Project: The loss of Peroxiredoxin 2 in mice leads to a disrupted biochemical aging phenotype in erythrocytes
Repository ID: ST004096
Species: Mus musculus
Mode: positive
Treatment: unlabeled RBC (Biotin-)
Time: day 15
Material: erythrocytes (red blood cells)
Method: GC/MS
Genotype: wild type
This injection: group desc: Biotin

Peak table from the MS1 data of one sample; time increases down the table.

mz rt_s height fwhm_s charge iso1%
102.1 223 6.3e4 2 - -
145.5 223 8.1e4 2 - -
96.6 224 6.0e4 1 - -
85.7 224 7.0e4 2 - -
189.6 224 7.9e4 2 - -
69.5 224 7.0e4 1 - -
68.4 225 6.9e4 1 - -
105.1 226 9.6e4 2 - -
70.1 226 8.5e4 1 - -
265.1 226 6.3e4 2 - -
93.1 226 6.1e4 5 - -
120.0 226 1.6e5 2 - -
249.1 227 7.6e4 1 1 25
63.0 227 6.6e4 1 - -
283.1 227 8.7e4 1 - -
146.1 228 1.1e5 1 - -
66.0 228 9.0e4 4 - -
187.4 228 9.6e4 3 - -
206.3 228 8.5e4 2 - -
119.0 229 8.3e4 1 - -
99.8 229 8.8e4 4 - -
206.6 230 2.2e5 1 - -
131.1 230 1.3e5 1 - -
115.9 230 9.1e4 2 - -
158.0 230 7.5e4 1 - -
194.1 230 6.1e4 2 - -
55.3 230 6.0e4 1 - -
156.1 231 1.1e5 1 1 20
114.8 231 8.3e4 1 - -
145.3 231 7.9e4 4 - -
205.5 231 6.1e4 2 - -
100.1 231 2.3e5 1 - -
142.3 232 7.6e4 2 - -
61.2 232 6.5e4 1 - -
82.2 232 5.8e4 1 - -
85.3 232 2.6e5 1 - -
198.2 232 1.7e5 1 - -
84.2 232 1.7e5 1 - -
169.2 232 1.6e5 1 - -
283.2 232 7.1e4 2 - -
